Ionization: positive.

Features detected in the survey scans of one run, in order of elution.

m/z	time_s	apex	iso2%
1222.570	477	1.5e1	-
681.275	477	1.4e1	-
112.959	477	1.3e1	-
637.234	478	2.4e1	-
618.215	478	1.3e1	-
186.959	478	5.2e1	-
565.299	478	2.0e1	-
100.509	478	2.0e1	-
511.267	478	1.8e1	-
249.060	478	1.6e1	-
299.238	479	3.8e1	-
154.995	479	1.7e1	-
636.222	479	4.2e1	-
640.228	480	3.2e1	-
158.003	480	3.1e1	-
130.966	482	5.9e1	-
186.956	482	5.5e1	-
184.981	482	1.6e1	-
143.965	482	1.2e1	-
169.980	483	2.1e1	-
139.989	483	2.0e1	-
114.975	483	1.3e1	-
115.963	484	1.7e1	-
302.248	485	1.0e1	-
141.958	485	4.4e1	-
114.970	485	1.2e1	-
679.254	487	1.3e1	-
102.013	487	1.1e1	-
171.991	487	1.7e1	-
130.969	488	5.9e1	-
110.018	488	3.3e1	-
111.521	488	1.8e1	-
176.973	488	1.1e1	-
112.017	489	5.0e1	-
100.507	489	2.2e1	-
149.025	490	1.4e1	-
169.978	491	1.5e1	-
112.958	492	1.9e1	-
143.960	493	1.5e1	-
111.983	494	2.6e1	-
241.881	494	1.4e1	-
141.961	494	4.7e1	-
156.970	494	1.9e1	-
130.007	494	1.7e1	-
184.982	494	1.1e1	-
158.002	496	3.3e1	-
140.999	496	1.1e1	-
112.014	497	4.2e1	-
241.887	497	1.8e1	-
100.509	497	1.8e1	-
115.968	498	2.4e1	-
159.967	498	1.3e1	-
193.155	499	1.1e1	-
186.959	499	4.5e1	-
139.991	500	2.0e1	-
128.953	500	6.3e1	-
193.155	501	1.1e1	-
112.017	501	4.2e1	-
115.965	501	2.6e1	-
111.983	501	2.4e1	-
211.167	502	1.2e1	-
158.000	504	2.8e1	-
112.014	505	5.4e1	-
182.981	505	1.7e1	-
171.993	505	1.7e1	-
1461.693	505	1.2e1	-
112.958	505	1.7e1	-
139.998	507	2.0e1	-
113.964	508	6.3e1	-
159.963	508	1.4e1	-
141.963	510	5.7e1	-
186.955	511	3.9e1	-
143.963	511	1.3e1	-
130.009	511	1.7e1	-
159.971	514	1.7e1	-
128.955	515	6.1e1	-
128.952	515	6.2e1	-
115.965	516	2.5e1	-
171.991	516	1.4e1	-
111.519	516	1.3e1	-
141.956	517	4.7e1	-
139.986	517	1.8e1	-
158.000	517	2.6e1	-
114.980	518	1.3e1	-
130.967	520	5.8e1	-
184.987	520	2.0e1	-
387.184	520	1.3e1	-
145.940	520	1.4e1	-
115.968	521	2.2e1	-
265.109	521	3.4e1	-
182.979	522	1.4e1	-
113.060	522	1.2e1	-
112.517	523	1.1e1	-
199.993	524	1.4e1	-
156.971	524	1.0e1	-
169.976	525	2.3e1	-
186.955	525	5.3e1	-
141.960	526	3.9e1	-
139.991	526	2.5e1	-
102.014	526	1.6e1	-
111.984	528	2.5e1	-
115.967	529	2.4e1	-
130.968	529	5.6e1	-
169.979	529	2.0e1	-
139.987	530	2.4e1	-
113.021	531	1.2e1	-
186.959	532	5.3e1	-
275.200	532	1.8e1	-
112.960	532	1.6e1	-
159.964	532	1.3e1	-
241.887	532	1.7e1	-
100.509	534	2.3e1	-
113.965	534	6.5e1	-
110.019	534	2.9e1	-
186.958	535	5.5e1	-
154.990	535	1.8e1	-
102.015	535	1.3e1	-
142.967	535	1.2e1	-
111.519	537	1.4e1	-
171.996	538	1.5e1	-
130.009	538	2.1e1	-
139.993	539	2.3e1	-
143.963	539	1.6e1	-
112.955	539	1.5e1	-
115.964	540	2.0e1	-
154.990	540	1.9e1	-
143.959	541	2.2e1	-
111.984	542	1.9e1	-
111.522	542	1.5e1	-
158.004	543	2.9e1	-
115.968	543	2.2e1	-
129.054	544	1.3e1	-
184.987	545	1.5e1	-
268.127	545	1.3e1	-
425.133	546	4.7e1	-
186.961	546	4.2e1	-
410.171	546	3.2e1	-
366.038	546	2.9e1	-
489.109	546	2.5e1	-
169.981	546	1.6e1	-
113.018	546	1.1e1	-
154.982	547	1.9e1	-
106.077	547	1.6e1	-
487.110	548	3.4e1	-
111.988	548	2.1e1	-
486.093	548	5.6e1	-
369.166	549	4.1e1	-
489.230	549	3.7e1	-
791.365	549	4.1e1	-
488.265	549	3.3e1	-
440.091	549	1.7e1	-
184.977	549	1.3e1	-
797.344	549	1.2e1	-
812.319	549	1.0e1	-
795.330	550	6.4e1	-
826.263	550	3.1e1	-
323.044	550	1.9e1	-
441.094	550	1.6e1	-
122.067	550	1.3e1	-
369.172	551	3.7e1	-
391.276	552	1.5e1	-
130.010	552	1.3e1	-
128.953	552	5.0e1	-
130.966	553	5.2e1	-
288.280	554	1.4e1	-
184.986	554	1.2e1	-
112.960	555	1.5e1	-
141.965	556	4.8e1	-
114.968	556	1.1e1	-
110.021	556	2.5e1	-
143.958	556	1.3e1	-
110.018	557	2.8e1	-
130.968	558	5.4e1	-
186.958	558	4.5e1	-
112.517	558	1.0e1	-
169.980	559	1.5e1	-
141.961	560	5.2e1	-
275.206	560	1.6e1	-
111.519	561	1.9e1	-
112.016	562	6.1e1	-
102.014	562	1.1e1	-
387.187	562	2.0e1	-
111.986	562	1.9e1	-
141.957	564	4.1e1	-
169.975	564	1.9e1	-
171.994	565	1.6e1	-
159.969	567	1.5e1	-
140.998	568	1.2e1	-
114.970	568	1.1e1	-
143.959	570	1.2e1	-
111.522	571	2.2e1	-
241.886	571	1.8e1	-
141.959	572	4.8e1	-
128.952	572	4.8e1	-
316.287	572	2.8e1	-
113.011	573	1.2e1	-
110.016	575	3.1e1	-
143.961	575	1.7e1	-
140.995	575	1.4e1	-
111.983	576	2.3e1	-
